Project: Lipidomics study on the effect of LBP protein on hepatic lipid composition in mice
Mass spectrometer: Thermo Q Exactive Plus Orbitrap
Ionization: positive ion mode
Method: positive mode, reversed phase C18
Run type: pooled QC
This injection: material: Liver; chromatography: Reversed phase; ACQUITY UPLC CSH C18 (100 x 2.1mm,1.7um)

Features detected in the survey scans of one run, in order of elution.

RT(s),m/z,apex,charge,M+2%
448,795.5150,2.8e6,1,-
448,881.5124,2.7e6,1,-
448,759.5697,2.0e6,1,-
448,383.3296,2.0e6,-,-
448,809.5453,1.4e6,1,-
449,808.5101,8.2e6,1,-
449,768.5508,8.0e6,1,-
449,1138.7517,4.1e6,1,-
449,698.4969,2.3e6,1,-
449,851.5942,2.3e6,1,-
449,874.6066,1.8e6,1,-
449,905.5905,1.8e6,-,-
449,888.6201,1.3e6,-,-
449,313.2728,1.1e6,-,-
449,726.5312,8.5e5,-,-
450,1660.1269,1.6e7,1,67
450,207.6385,1.2e7,2,-
450,738.5057,8.3e6,1,11
450,207.6448,7.5e6,2,-
450,207.8892,6.5e6,-,-
450,1689.0913,4.0e6,1,65
450,207.8956,3.9e6,-,-
452,868.5238,2.8e6,1,-
453,1592.0648,5.1e6,1,60
453,838.5576,4.4e6,-,-
453,1642.0818,2.4e6,1,-
453,809.5852,2.3e6,-,-
453,842.5867,1.6e6,-,-
453,859.4841,9.4e5,-,-
454,1610.1115,6.9e6,1,50
454,840.5716,3.7e6,1,-
454,1542.0493,2.6e6,1,66
454,301.2273,2.3e6,-,-
454,621.4872,2.2e6,-,-
454,339.2881,2.0e6,-,-
454,784.4853,1.7e6,-,-
455,625.5183,1.0e7,1,9
455,742.5365,9.1e6,1,11
455,802.5341,8.0e6,1,-
455,885.5452,6.9e6,1,18
455,1560.0964,6.3e6,1,46
455,1525.0065,2.2e6,-,-
455,649.5189,2.0e6,-,-
455,824.5813,2.0e6,1,-
455,816.5713,1.6e6,-,-
455,1647.0427,1.3e6,-,-
455,818.5081,1.0e6,-,-
456,826.5943,4.9e6,1,16
456,626.4769,4.7e6,1,-
456,1584.0968,2.5e6,1,-
456,201.1346,2.4e6,-,-
456,1634.1123,2.2e6,1,58
456,1566.0531,1.6e6,1,62
456,594.4851,1.5e6,-,-
456,1492.0329,1.4e6,1,-
456,201.3856,1.3e6,-,-
456,642.5292,1.2e6,-,-
458,798.5618,4.3e6,1,-
458,1510.0798,3.2e6,-,-
458,1534.0791,3.1e6,1,-
458,1460.0663,2.4e6,1,-
458,201.1405,1.8e6,-,-
458,727.5738,1.3e6,-,-
458,1608.0951,1.0e6,-,-
459,575.5018,1.3e7,1,10
459,752.5189,1.1e7,1,-
459,826.5344,6.0e6,1,-
459,835.5303,5.9e6,1,18
459,891.6481,2.1e6,1,-
460,768.4927,1.1e6,-,-
460,839.5380,9.7e5,-,-
460,877.8022,9.5e5,1,-
460,394.4032,9.4e5,-,-
461,800.5779,4.4e6,1,-
461,702.5490,1.3e6,-,-
461,822.5607,1.2e6,-,-
461,549.4866,1.0e6,-,-
461,668.5448,9.1e5,-,-
463,814.5330,7.0e6,1,-
463,894.5479,1.5e6,1,-
463,1572.0918,1.0e6,-,-
463,906.5988,9.3e5,-,-
464,880.5824,6.6e6,1,23
464,711.5391,2.0e6,-,-
464,835.6037,1.7e6,-,-
464,650.5343,1.4e6,-,-
465,778.5337,1.5e7,1,-
465,878.5725,8.7e6,1,-
465,599.5028,7.9e6,1,-
465,601.5181,5.1e6,1,-
465,771.5144,3.7e6,1,-
465,1548.0947,3.5e6,1,-
465,861.5474,3.2e6,1,-
465,712.4901,2.7e6,1,-
465,1486.0811,1.7e6,1,-
465,794.5087,1.6e6,-,-
465,652.4922,9.9e5,-,-
466,1512.0964,1.7e7,1,54
466,784.5101,4.9e6,1,-
466,1573.0999,9.0e5,-,-
